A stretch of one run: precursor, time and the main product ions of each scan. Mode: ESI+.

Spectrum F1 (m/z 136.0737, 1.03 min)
main peaks (over 25%): [136.072]
other peaks (up to 25%): [89.056	91.059	116.965	117.092	118.943	127.076]

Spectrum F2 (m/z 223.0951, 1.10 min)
main peaks (over 25%): [223.094]
other peaks (up to 25%): [84.047	107.050	109.064	110.876	111.078	143.104	161.097	166.087	176.122	177.099	183.103	189.110	205.120]

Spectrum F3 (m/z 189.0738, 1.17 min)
main peaks (over 25%): [118.065	146.059]
other peaks (up to 25%): [126.107	135.083	142.061	143.075	143.109	144.079	145.091	147.060	153.090	170.063	170.089	189.076]

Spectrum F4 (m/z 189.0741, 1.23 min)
main peaks (over 25%): [146.059	189.073]
other peaks (up to 25%): [91.058	103.055	118.064	142.063	143.072	144.080	147.063	153.094	155.077	170.056	173.083	173.117]

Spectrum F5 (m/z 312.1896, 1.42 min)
main peaks (over 25%): [312.189]
other peaks (up to 25%): [95.052	102.064	114.091	137.136	150.049	180.085	183.103	190.168	235.075	251.177	256.124	266.189	295.131]

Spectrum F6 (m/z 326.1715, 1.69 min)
main peaks (over 25%): [326.170]
other peaks (up to 25%): [81.068	112.088	125.151	133.088	135.077	147.066	199.061	201.074	208.161	224.109	265.131	274.120	309.221]

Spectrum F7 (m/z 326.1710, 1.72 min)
main peaks (over 25%): [326.175]
other peaks (up to 25%): [95.087	109.075	122.071	156.078	157.074	159.076	175.132	209.103	239.134	251.017	265.124	308.150	309.236]

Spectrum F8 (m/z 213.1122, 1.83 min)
main peaks (over 25%): [121.030	169.088	195.105]
other peaks (up to 25%): [107.075	125.096	129.064	149.055	191.113	193.075	195.073	196.105	196.131	196.177	197.047]

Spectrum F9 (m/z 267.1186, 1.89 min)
main peaks (over 25%): [267.120]
other peaks (up to 25%): [109.064	123.082	166.085	185.091	191.098	194.113	221.100	222.128	223.069	232.140	233.145	249.119	265.152]

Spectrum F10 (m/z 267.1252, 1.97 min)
main peaks (over 25%): [231.158	251.185	267.123]
other peaks (up to 25%): [104.066	129.053	139.039	163.112	167.105	210.112	222.080	239.098	249.070	249.146	249.169]

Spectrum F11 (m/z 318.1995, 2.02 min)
main peaks (over 25%): [113.073	159.072	178.060	182.056	188.072	194.058	197.081	200.105	209.080	227.095	281.103	299.112	300.195	316.212]

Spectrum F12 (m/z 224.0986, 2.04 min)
main peaks (over 25%): [224.098]
other peaks (up to 25%): [99.078	102.066	113.055	135.077	158.056	161.080	179.109	182.093	185.083	197.131	202.053	207.136	217.078]

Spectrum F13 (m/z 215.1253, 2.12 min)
main peaks (over 25%): [122.031	181.084	199.096	215.128]
other peaks (up to 25%): [95.083	100.075	121.027	125.056	139.039	179.071	179.106	181.116	186.050	197.081]

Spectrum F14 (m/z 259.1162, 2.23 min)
main peaks (over 25%): [146.045	259.114]
other peaks (up to 25%): [109.067	136.116	137.059	179.099	197.131	208.103	214.145	214.181	223.135	225.112	241.139	243.136]

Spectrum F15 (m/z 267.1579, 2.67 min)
main peaks (over 25%): [249.111	267.156]
other peaks (up to 25%): [99.044	171.079	187.073	204.077	205.122	213.110	221.154	231.102	231.127	249.148	250.117	251.151]

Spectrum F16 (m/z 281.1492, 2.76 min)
main peaks (over 25%): [263.142	281.148]
other peaks (up to 25%): [107.088	121.039	125.096	131.086	139.050	143.106	165.091	221.117	239.093	247.139	264.142	265.141]

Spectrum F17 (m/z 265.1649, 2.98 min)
main peaks (over 25%): [131.070	249.112]
other peaks (up to 25%): [99.047	103.077	117.092	159.080	187.076	189.092	190.114	203.071	204.078	219.104	231.141	249.147]

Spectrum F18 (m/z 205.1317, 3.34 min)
main peaks (over 25%): [189.111	205.133]
other peaks (up to 25%): [119.086	120.010	121.099	140.121	143.098	149.064	153.088	176.048	178.118	181.035	187.095	193.077]

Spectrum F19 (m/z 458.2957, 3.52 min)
main peaks (over 25%): [103.039	117.092	175.131	233.081	233.174	249.143	423.235	441.264	458.297]
other peaks (up to 25%): [133.085	209.103	267.141	303.085	456.260]

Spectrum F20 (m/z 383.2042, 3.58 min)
main peaks (over 25%): [117.056	367.234	381.192	381.220	383.205]
other peaks (up to 25%): [167.108	175.097	221.155	267.116	331.190	349.200	365.192	367.278	368.240]

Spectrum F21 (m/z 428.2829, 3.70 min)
main peaks (over 25%): [117.092	175.133	233.174	411.261	412.261	428.286]
other peaks (up to 25%): [99.045	103.037	117.052	131.070	237.133	377.232	393.228	393.251]

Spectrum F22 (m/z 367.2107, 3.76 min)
main peaks (over 25%): [99.043	365.193	367.207]
other peaks (up to 25%): [117.091	165.093	175.131	183.103	197.115	249.109	331.197	349.197	351.189	365.141	365.228]

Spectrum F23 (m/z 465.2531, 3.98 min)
main peaks (over 25%): [159.119	189.109	227.130	245.141	265.138	411.204	429.212	431.225	447.252	448.265	463.233]
other peaks (up to 25%): [99.082	139.076	445.238]

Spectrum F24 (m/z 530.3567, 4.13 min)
main peaks (over 25%): [175.134	233.177	513.326	514.333	530.354]
other peaks (up to 25%): [117.092	133.086	261.112	339.198	477.317	479.343	495.328	497.347	528.336]

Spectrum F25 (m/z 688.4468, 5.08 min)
main peaks (over 25%): [688.447]
other peaks (up to 25%): [117.096	133.086	157.120	227.132	259.171	280.266	316.286	397.225	413.216	483.255	515.310	685.337	686.349]

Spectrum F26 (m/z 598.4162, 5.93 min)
main peaks (over 25%): [157.123	598.416]
other peaks (up to 25%): [99.080	117.053	117.092	175.135	215.165	227.131	233.175	273.211	339.290	581.384	583.352	595.343]

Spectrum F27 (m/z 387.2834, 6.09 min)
main peaks (over 25%): [117.091	175.134	233.172	255.232	269.247]
other peaks (up to 25%): [99.080	115.074	163.112	176.135	204.153	234.180	291.217	350.255	385.266]

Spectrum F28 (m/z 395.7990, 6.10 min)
main peaks (over 25%): [81.030	109.099	117.090	118.092	131.067	175.136	224.198	233.173	239.148	296.296	297.239	309.228	359.259]
other peaks (up to 25%): [321.241]

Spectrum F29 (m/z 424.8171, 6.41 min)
main peaks (over 25%): [99.080	117.091	175.134	233.175	291.221]
other peaks (up to 25%): [118.093	135.077	157.123	204.156	251.181	309.276	407.175	407.317	423.268]

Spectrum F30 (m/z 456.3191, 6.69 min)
main peaks (over 25%): [99.080	117.091	175.131	233.175	291.226	315.175	423.312	441.325]
other peaks (up to 25%): [81.030	215.144	313.202	442.328	447.288	454.382]

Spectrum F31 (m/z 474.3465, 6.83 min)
main peaks (over 25%): [117.091	175.133	233.174]
other peaks (up to 25%): [99.079	108.084	115.075	118.096	133.085	176.135	204.151	234.179	291.216	309.227	474.345]

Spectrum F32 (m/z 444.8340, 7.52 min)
main peaks (over 25%): [99.080	115.076	117.090	157.122	175.133	233.173]
other peaks (up to 25%): [101.094	158.125	215.164	216.166	273.206	291.217	349.258	371.239]

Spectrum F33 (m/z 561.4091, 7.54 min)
main peaks (over 25%): [117.091	175.133	233.175]
other peaks (up to 25%): [99.080	115.075	157.122	176.136	204.154	262.191	291.216	349.259	367.272	425.316	559.404]

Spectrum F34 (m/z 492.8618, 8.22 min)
main peaks (over 25%): [115.112	117.095	173.153	217.143	243.176	313.275	455.375	456.380	491.335]
other peaks (up to 25%): [87.044	175.133	185.132	301.217	361.336]

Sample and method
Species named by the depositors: Homo sapiens
Instrument: maXis
Preparation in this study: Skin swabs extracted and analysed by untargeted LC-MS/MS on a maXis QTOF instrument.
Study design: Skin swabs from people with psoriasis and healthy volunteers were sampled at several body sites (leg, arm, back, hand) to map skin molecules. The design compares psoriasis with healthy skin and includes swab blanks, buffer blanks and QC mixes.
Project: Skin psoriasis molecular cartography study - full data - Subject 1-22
